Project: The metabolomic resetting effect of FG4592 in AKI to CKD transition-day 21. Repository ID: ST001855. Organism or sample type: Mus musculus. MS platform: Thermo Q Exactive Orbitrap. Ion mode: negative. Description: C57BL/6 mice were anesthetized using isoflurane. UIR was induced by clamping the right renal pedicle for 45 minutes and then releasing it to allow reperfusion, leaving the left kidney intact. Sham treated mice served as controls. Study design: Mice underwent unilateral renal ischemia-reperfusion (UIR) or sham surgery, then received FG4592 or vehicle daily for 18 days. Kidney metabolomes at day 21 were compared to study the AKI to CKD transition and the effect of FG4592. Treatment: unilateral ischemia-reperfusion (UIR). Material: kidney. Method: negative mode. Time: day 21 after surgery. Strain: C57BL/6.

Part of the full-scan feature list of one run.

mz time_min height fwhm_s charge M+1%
177.902 1.02 3.9e4 32 - -
213.088 1.02 2.9e4 12 - -
131.081 1.02 2.7e4 26 - -
137.023 1.02 3.0e5 5 - -
118.050 1.02 2.7e5 10 - -
116.034 1.02 2.4e5 3 - -
159.102 1.02 3.2e4 43 - -
192.911 1.04 4.6e5 33 - -
237.871 1.04 3.2e4 16 - -
173.117 1.05 3.6e4 35 - -
155.009 1.05 2.8e4 13 - -
176.894 1.06 2.8e4 32 - -
273.892 1.07 8.0e4 16 - -
82.953 1.07 3.2e4 13 - -
342.045 1.07 3.1e4 3 - -
240.051 1.08 3.4e4 3 - -
320.063 1.09 5.0e5 4 1 12
164.071 1.09 3.0e5 75 - -
302.052 1.09 1.5e5 4 - -
274.881 1.09 1.5e5 33 - -
419.989 1.09 1.3e5 3 1 24
194.898 1.09 6.2e4 13 - -
175.060 1.09 3.2e4 11 - -
372.809 1.09 2.6e4 6 - -
180.059 1.09 2.5e4 32 - -
216.853 1.09 2.6e5 24 - -
217.854 1.09 5.6e4 18 - -
316.890 1.09 4.9e4 16 - -
214.859 1.09 2.9e4 10 - -
294.832 1.10 1.7e5 35 1 30
388.994 1.10 7.2e4 4 - -
264.952 1.10 3.9e4 4 - -
233.030 1.10 2.7e4 4 - -
130.086 1.12 5.6e5 10 - -
372.971 1.12 5.6e5 4 - -
205.035 1.12 5.3e5 5 1 8
87.007 1.12 5.0e5 20 - -
134.046 1.12 4.0e5 85 - -
157.013 1.12 3.2e5 5 - -
289.068 1.12 2.6e5 5 - -
196.976 1.12 2.0e5 5 - -
273.943 1.12 1.6e5 3 - -
338.989 1.12 8.1e4 4 - -
271.058 1.12 6.8e4 5 - -
274.951 1.12 6.0e4 4 - -
272.935 1.12 4.8e4 4 - -
241.002 1.12 4.5e4 3 - -
289.998 1.12 3.8e4 4 - -
376.100 1.12 3.6e4 4 - -
238.892 1.12 3.2e4 4 - -
124.039 1.14 2.9e5 5 - -
293.998 1.14 1.8e5 4 - -
338.997 1.14 1.6e5 4 - -
238.987 1.14 1.5e5 4 - -
353.005 1.14 3.3e4 4 - -
317.100 1.14 2.7e4 4 - -
290.946 1.16 7.3e5 4 - -
184.954 1.16 6.9e5 4 - -
447.960 1.16 5.7e5 4 1 20
210.991 1.16 5.5e5 6 1 6
273.002 1.16 3.9e5 5 - -
275.018 1.16 3.6e5 4 - -
365.054 1.16 1.2e5 8 - -
363.034 1.16 8.0e4 4 - -
292.945 1.16 7.9e4 4 - -
139.039 1.16 3.9e4 10 - -
227.936 1.16 3.4e4 4 - -
183.946 1.16 3.2e4 4 - -
154.998 1.16 2.6e4 4 - -
111.019 1.17 6.9e5 8 - -
288.988 1.17 5.9e5 3 - -
184.985 1.17 1.2e5 4 - -
370.970 1.17 1.1e5 3 - -
217.016 1.17 4.1e4 5 - -
196.885 1.18 6.2e5 6 - -
333.028 1.18 3.3e5 4 - -
521.984 1.18 1.1e5 4 - -
85.028 1.18 1.1e5 9 - -
272.001 1.18 9.7e4 4 - -
117.054 1.18 6.7e4 44 - -
197.885 1.18 5.7e4 6 - -
275.089 1.20 6.5e5 6 - -
176.916 1.20 5.8e5 5 - -
117.018 1.20 5.8e5 16 - -
216.909 1.20 5.4e5 5 - -
97.958 1.20 4.2e5 6 - -
373.057 1.20 2.6e5 5 - -
351.038 1.20 2.3e5 5 - -
322.079 1.20 2.2e5 6 - -
292.896 1.20 1.3e5 5 - -
232.939 1.20 1.2e5 5 - -
247.057 1.20 9.9e4 5 - -
384.985 1.20 9.1e4 6 - -
318.095 1.20 7.0e4 5 - -
118.997 1.20 6.8e4 6 - -
190.035 1.20 5.0e4 5 - -
171.065 1.20 5.0e4 8 - -
195.926 1.23 6.2e5 6 - -
303.053 1.23 4.3e5 5 - -
88.987 1.23 3.0e5 6 - -
152.985 1.23 2.9e5 7 - -
148.032 1.23 2.8e5 6 - -
304.983 1.23 2.6e5 6 - -
168.980 1.23 2.3e5 6 - -
311.002 1.23 2.2e5 6 - -
112.936 1.23 1.8e5 6 - -
420.046 1.23 1.5e5 5 - -
138.969 1.23 1.2e5 6 - -
302.057 1.23 1.2e5 6 - -
116.982 1.23 1.1e5 6 - -
165.018 1.23 1.0e5 54 - -
345.964 1.23 8.2e4 5 - -
198.918 1.23 7.2e4 6 - -
145.013 1.25 7.0e5 6 - -
398.017 1.25 4.4e5 4 - -
188.056 1.25 3.1e5 12 - -
207.014 1.25 8.7e4 4 - -
274.094 1.25 8.1e4 13 - -
187.024 1.25 5.3e4 6 - -
359.041 1.25 3.9e4 7 - -
237.062 1.25 2.7e4 7 - -
171.005 1.28 5.7e5 6 - -
298.070 1.28 4.2e5 6 - -
261.073 1.28 3.3e5 6 - -
98.972 1.28 3.0e5 4 - -
396.055 1.28 1.8e5 4 - -
257.078 1.28 6.5e4 9 - -
189.051 1.30 4.6e5 6 - -
441.029 1.30 1.8e5 9 - -
142.973 1.30 1.7e5 7 - -
145.049 1.30 1.6e5 16 - -
205.035 1.30 1.3e5 4 - -
182.012 1.33 7.1e5 6 - -
88.039 1.33 5.9e5 7 - -
322.045 1.33 5.1e5 7 - -
233.078 1.33 4.6e5 6 - -
505.989 1.33 4.6e5 7 - -
396.084 1.33 4.5e5 4 - -
114.018 1.33 3.9e5 10 - -
427.090 1.33 3.8e5 4 - -
290.100 1.33 3.2e5 6 - -
190.017 1.33 3.1e5 9 - -
112.039 1.33 3.0e5 9 - -
176.056 1.33 2.7e5 7 - -
173.056 1.33 2.6e5 9 - -
185.056 1.33 2.3e5 4 - -
166.017 1.33 2.0e5 6 - -
260.078 1.33 1.7e5 7 - -
387.118 1.35 7.1e5 7 - -
85.028 1.35 6.9e5 6 - -
413.033 1.35 5.8e5 7 - -
294.084 1.35 5.4e5 6 - -
103.002 1.35 5.3e5 6 - -
367.069 1.35 5.2e5 6 - -
247.039 1.35 4.9e5 6 - -
267.073 1.35 4.8e5 4 - -
370.088 1.35 4.1e5 4 - -
453.077 1.35 4.0e5 6 - -
245.077 1.35 3.9e5 13 - -
104.034 1.35 3.9e5 12 - -
118.050 1.35 3.7e5 23 - -
260.089 1.35 3.7e5 4 - -
283.068 1.35 3.5e5 4 - -
258.062 1.35 3.1e5 7 - -
184.061 1.35 1.0e5 11 - -
197.022 1.35 9.1e4 6 - -
137.891 1.37 7.2e5 6 - -
174.076 1.37 7.1e5 4 - -
158.081 1.37 6.4e5 122 - -
162.040 1.37 5.8e5 6 - -
142.050 1.37 5.5e5 60 - -
236.077 1.37 5.4e5 4 - -
122.023 1.37 4.8e5 18 - -
102.018 1.37 3.0e5 6 - -
141.018 1.37 2.4e5 7 - -
314.020 1.37 2.4e5 7 - -
144.029 1.37 2.2e5 4 - -
202.071 1.37 2.1e5 9 - -
178.050 1.37 2.0e5 10 - -
180.066 1.37 1.6e5 12 - -
172.061 1.40 5.1e5 7 - -
163.060 1.40 2.8e5 7 - -
153.018 1.40 2.1e5 9 - -
302.065 1.40 1.6e5 7 - -
140.985 1.40 8.8e4 11 - -
137.023 1.42 4.3e5 47 - -
356.099 1.42 4.3e5 5 - -
111.019 1.45 6.7e5 40 - -
200.054 1.45 6.6e5 4 - -
325.162 1.45 2.7e5 10 - -
214.033 1.45 2.1e5 7 - -
307.115 1.45 1.2e5 5 - -
298.115 1.47 7.0e5 5 - -
238.932 1.47 5.6e5 7 - -
306.920 1.47 5.2e5 5 - -
142.011 1.47 4.2e5 5 - -
104.952 1.47 4.0e5 7 - -
199.069 1.47 3.6e5 10 - -
170.943 1.47 2.0e5 8 - -
164.956 1.47 1.9e5 14 - -
